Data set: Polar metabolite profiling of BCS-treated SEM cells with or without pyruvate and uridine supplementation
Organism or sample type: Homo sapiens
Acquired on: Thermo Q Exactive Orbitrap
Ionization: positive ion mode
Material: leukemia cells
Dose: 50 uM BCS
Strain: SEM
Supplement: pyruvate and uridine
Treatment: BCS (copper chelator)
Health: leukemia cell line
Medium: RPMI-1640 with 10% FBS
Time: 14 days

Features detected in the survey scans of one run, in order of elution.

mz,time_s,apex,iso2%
611.178,364,5.4e4,-
293.174,364,5.3e4,-
208.169,364,5.2e4,-
253.154,364,4.9e4,-
133.101,364,4.5e4,-
210.060,365,1.7e5,-
185.164,365,8.6e4,-
142.122,365,7.3e4,-
312.114,365,7.2e4,-
311.166,365,6.0e4,-
277.199,365,5.7e4,-
173.128,365,5.1e4,-
197.153,365,5.0e4,-
493.074,365,4.5e4,-
90.066,367,1.2e5,-
300.063,367,6.3e4,-
245.193,367,4.9e4,-
294.081,368,9.6e4,-
433.037,368,6.4e4,-
83.085,368,5.2e4,-
153.066,368,4.8e4,-
144.102,368,4.6e4,-
368.262,368,4.6e4,-
516.036,370,1.7e5,-
155.054,370,1.3e5,-
330.160,370,8.4e4,-
228.231,370,7.1e4,-
235.169,370,6.8e4,-
212.149,370,6.1e4,-
230.174,370,5.8e4,-
759.212,370,5.6e4,-
103.955,370,5.3e4,-
176.091,370,5.3e4,-
354.335,370,4.3e4,-
310.221,370,4.0e4,-
227.102,370,3.9e4,-
233.076,371,3.9e5,-
90.055,371,3.3e5,-
233.112,371,7.5e4,-
280.161,371,7.0e4,-
207.123,371,5.4e4,-
145.072,371,5.2e4,-
138.076,373,3.4e5,-
221.091,373,1.8e5,-
157.169,373,1.3e5,-
171.101,373,5.7e4,-
137.096,373,5.2e4,-
221.138,373,4.7e4,-
294.226,373,3.8e4,-
72.044,374,2.0e5,-
216.086,374,8.2e4,-
209.153,374,7.9e4,-
337.103,374,5.0e4,-
360.116,374,4.9e4,-
438.376,374,4.6e4,-
287.221,374,4.3e4,-
197.117,374,4.0e4,-
138.054,376,8.4e4,-
239.086,376,6.2e4,-
164.091,376,5.7e4,-
203.081,377,9.1e4,-
196.126,377,6.1e4,-
237.195,377,4.6e4,-
215.102,377,3.7e4,-
84.044,379,2.8e5,-
143.081,379,2.4e5,-
132.080,379,9.9e4,-
342.058,379,8.9e4,-
122.069,379,4.7e4,-
400.252,379,4.6e4,-
283.174,379,4.4e4,-
124.023,379,4.3e4,-
227.200,379,3.9e4,-
156.066,380,2.5e5,-
157.071,380,2.2e5,-
146.060,380,2.1e5,-
159.091,380,1.6e5,-
118.065,380,1.2e5,-
158.076,380,1.0e5,-
151.057,380,7.3e4,-
170.060,380,6.1e4,-
140.053,380,5.1e4,-
103.052,380,4.4e4,-
155.075,382,2.1e5,-
107.065,382,1.5e5,-
804.936,382,1.4e5,-
144.080,382,1.1e5,-
108.060,382,6.2e4,-
172.067,382,5.9e4,-
227.164,382,4.7e4,-
77.027,382,4.3e4,-
257.149,382,4.2e4,-
165.091,382,4.1e4,-
356.278,382,4.1e4,-
137.045,383,4.2e5,-
140.044,383,3.9e5,-
160.017,383,1.6e5,-
130.065,383,5.4e4,-
227.079,383,4.7e4,-
91.039,383,4.6e4,-
806.934,383,4.0e4,-
168.138,383,4.0e4,-
188.055,383,3.7e4,-
104.053,385,5.4e5,-
119.081,385,3.5e5,-
157.064,385,5.8e4,-
174.112,385,5.5e4,-
438.076,385,5.0e4,-
212.149,385,4.2e4,-
147.076,385,4.1e4,-
222.097,386,1.8e5,-
157.078,386,9.5e4,-
186.076,386,7.9e4,-
111.059,386,6.3e4,-
151.057,386,6.0e4,-
308.116,386,5.3e4,-
177.054,386,4.6e4,-
156.020,386,4.3e4,-
102.058,388,9.5e4,-
124.024,388,5.7e4,-
182.190,388,5.1e4,-
189.993,388,3.8e4,-
772.962,389,9.8e4,-
293.174,389,5.4e4,-
445.381,389,4.4e4,-
820.910,389,4.3e4,-
244.092,391,2.4e5,-
184.108,391,1.3e5,-
159.076,391,1.2e5,-
297.241,391,4.3e4,-
176.091,391,3.8e4,-
210.112,391,3.8e4,-
384.293,391,3.7e4,-
112.050,392,2.5e5,-
141.066,392,1.6e5,-
118.122,392,1.5e5,-
383.215,392,3.9e4,-
373.279,394,3.9e4,-
448.348,394,3.8e4,-
178.122,395,4.0e5,-
232.081,397,2.1e5,-
375.006,397,1.1e5,-
214.070,398,3.5e5,-
359.011,398,2.8e5,-
90.091,398,2.7e5,-
282.119,398,7.9e4,-
169.122,398,5.1e4,-
462.145,398,4.3e4,-
415.999,400,3.7e4,-
203.175,401,1.3e5,-
184.006,401,1.2e5,-
212.103,401,5.7e4,-
424.943,401,4.3e4,-
408.969,403,1.6e5,-
202.016,403,5.7e4,-
150.112,403,5.3e4,-
173.164,404,1.7e5,-
204.134,404,7.7e4,-
190.012,404,3.8e4,-
263.041,404,3.8e4,-
161.164,406,5.5e5,-
205.104,406,3.2e5,-
304.050,406,2.1e5,-
145.072,406,1.4e5,-
133.072,406,1.2e5,-
124.024,406,8.6e4,-
294.226,406,5.2e4,-
128.034,406,3.9e4,-
227.086,407,2.1e5,-
345.085,407,1.7e5,-
134.081,407,1.2e5,-
228.097,407,5.4e4,-
156.029,407,3.8e4,-
214.032,409,1.7e5,-
462.985,409,4.1e4,-
230.005,409,3.7e4,-
132.065,409,3.7e4,-
159.149,410,7.4e4,-
261.120,410,5.6e4,-
202.118,413,9.0e4,-
162.008,413,6.2e4,-
255.008,413,5.1e4,-
309.040,413,4.7e4,-
148.097,415,2.2e5,-
102.091,415,4.6e4,-
120.069,415,3.7e4,-
232.042,416,2.7e5,-
300.068,416,1.9e5,-
374.985,416,6.6e4,-
142.035,416,5.7e4,-
133.086,416,4.1e4,-
214.143,418,4.4e5,-
130.086,418,1.8e5,-
397.143,418,9.6e4,-
166.097,418,8.3e4,-
457.302,418,6.7e4,-
210.100,418,5.4e4,-
316.041,418,3.7e4,-
444.377,419,1.7e5,-
461.357,419,1.1e5,-
440.941,419,8.7e4,-
380.992,419,5.5e4,-
234.982,419,5.1e4,-
190.199,419,4.5e4,-
112.099,419,4.2e4,-
94.065,419,3.9e4,-
236.997,419,3.7e4,-
181.028,421,3.2e5,-
367.091,421,1.4e5,-
129.138,421,7.8e4,-
270.147,421,7.6e4,-
174.997,421,7.0e4,-
162.997,421,7.0e4,-
166.122,421,6.9e4,-
722.503,421,6.1e4,-
299.111,421,4.6e4,-
199.001,421,3.8e4,-
241.079,422,3.9e5,-
146.165,422,2.9e5,-
140.002,422,2.0e5,-
103.039,422,1.6e5,-
124.024,422,1.3e5,-
206.077,422,1.1e5,-
222.054,422,8.2e4,-
177.087,422,7.9e4,-
85.028,422,6.4e4,-
246.074,422,6.0e4,-
183.061,422,5.7e4,-
413.139,424,2.2e5,-
165.087,424,2.2e5,-
410.966,424,1.3e5,-
806.934,424,9.0e4,-
157.133,424,8.7e4,-
224.039,424,7.6e4,-
120.070,424,6.9e4,-
132.095,424,6.7e4,-
260.076,424,4.6e4,-
101.071,424,4.2e4,-
234.076,425,4.9e5,-
245.076,425,4.3e5,-
776.958,425,3.0e5,21
230.113,425,1.4e5,-
227.063,425,1.2e5,-
280.089,425,1.2e5,-
600.073,425,1.2e5,-
184.060,425,1.2e5,-
160.096,425,1.2e5,-
287.086,425,1.1e5,-
202.071,425,9.9e4,-
279.057,425,9.6e4,-
267.108,425,7.9e4,-
216.097,425,7.6e4,-
574.126,425,7.0e4,-
601.332,425,6.6e4,-
168.076,425,6.2e4,-
218.065,425,6.1e4,-
784.950,425,5.8e4,-
227.102,425,5.4e4,-
367.003,427,5.1e5,12
158.044,427,4.1e5,-
167.081,427,4.0e5,-
157.060,427,3.1e5,-
198.087,427,3.0e5,-
653.099,427,2.7e5,-
205.081,427,2.6e5,-
164.091,427,2.5e5,-
754.976,427,2.2e5,-
171.076,427,2.2e5,-
299.083,427,1.9e5,-
346.052,427,1.8e5,-
297.068,427,1.7e5,-
258.107,427,1.6e5,-
201.087,427,1.5e5,-
486.062,427,1.4e5,-
250.050,427,1.4e5,-
141.066,427,1.3e5,-
339.025,427,1.2e5,-
162.076,427,1.2e5,-
126.055,427,1.1e5,-
149.070,427,1.0e5,-
228.097,427,1.0e5,-
188.055,427,1.0e5,-
154.049,427,9.5e4,-
377.164,427,8.7e4,-
273.071,427,8.6e4,-
494.048,427,7.0e4,-
176.037,427,6.6e4,-
792.932,427,6.6e4,-
239.065,427,6.5e4,-
298.052,427,6.3e4,-
196.096,427,6.1e4,-
195.076,427,6.0e4,-
169.060,427,5.8e4,-
317.046,427,5.8e4,-
201.159,427,5.7e4,-
366.073,427,5.5e4,-
95.060,427,4.5e4,-
253.129,427,4.5e4,-
190.107,428,5.4e5,-
174.076,428,4.5e5,-
139.050,428,3.6e5,-
194.048,428,3.6e5,-
559.994,428,3.0e5,39
276.070,428,2.8e5,-
259.092,428,2.8e5,-
261.143,428,2.5e5,-
128.034,428,2.2e5,-
199.071,428,2.1e5,-
274.079,428,2.0e5,-
433.106,428,1.9e5,-
325.062,428,1.9e5,-
191.102,428,1.7e5,-
213.087,428,1.7e5,-
142.050,428,1.5e5,-
125.071,428,1.4e5,-
542.959,428,1.4e5,-
294.081,428,1.1e5,-
173.092,428,1.1e5,-
348.992,428,1.1e5,-
144.065,428,1.1e5,-
324.038,428,1.0e5,-
205.118,428,1.0e5,-
76.088,428,8.8e4,-
187.071,428,8.4e4,-
244.081,428,8.3e4,-
758.211,428,7.0e4,-
127.039,428,4.5e4,-
538.003,430,4.8e5,16
172.060,430,4.7e5,-
123.096,430,3.6e5,-
320.076,430,3.5e5,-
207.062,430,3.1e5,-
187.107,430,2.9e5,-
387.101,430,2.6e5,-
127.050,430,1.5e5,-
640.031,430,1.4e5,-
111.055,430,1.0e5,-
195.061,430,8.6e4,-
319.080,430,8.6e4,-
181.060,430,7.0e4,-
358.123,430,6.9e4,-
176.992,430,6.9e4,-
140.034,430,6.0e4,-
153.065,430,5.5e4,-
235.080,430,5.3e4,-
243.097,430,4.6e4,-
247.092,431,3.7e5,-
155.010,431,3.3e5,-
270.073,431,2.5e5,-
217.118,431,2.1e5,-
183.076,431,2.1e5,-
156.065,431,1.7e5,-
146.081,431,1.4e5,-
234.096,431,1.4e5,-
288.070,431,1.3e5,-
304.065,431,1.1e5,-
112.039,431,1.0e5,-
442.097,431,9.9e4,-
155.081,431,9.8e4,-
322.075,431,9.4e4,-
274.103,431,6.1e4,-
198.185,431,5.2e4,-
306.080,431,5.2e4,-
152.107,431,4.1e4,-
116.036,433,1.9e5,-
221.112,433,1.4e5,-
636.036,433,1.1e5,-
168.123,433,1.1e5,-
118.084,433,8.7e4,-
176.128,433,7.5e4,-
184.037,433,6.7e4,-
178.107,433,5.6e4,-
215.102,433,5.5e4,-
137.096,433,5.3e4,-
219.174,433,5.0e4,-
203.061,433,4.6e4,-
131.118,434,1.3e5,-
219.018,434,9.7e4,-
164.074,434,8.6e4,-
152.070,434,7.5e4,-
202.143,434,6.3e4,-
253.179,434,5.8e4,-
281.138,434,5.6e4,-
133.086,434,5.5e4,-
188.091,434,4.6e4,-
116.065,436,4.2e5,-
294.053,436,3.1e5,-
176.091,436,1.8e5,-
354.200,436,1.2e5,-
172.096,436,1.0e5,-
392.164,436,9.6e4,-
372.137,436,9.1e4,-
344.226,436,7.6e4,-
314.145,436,7.1e4,-
147.091,436,6.6e4,-
400.252,436,6.4e4,-
293.174,436,5.6e4,-
200.037,436,5.5e4,-
328.010,436,5.5e4,-
296.130,437,2.9e5,-
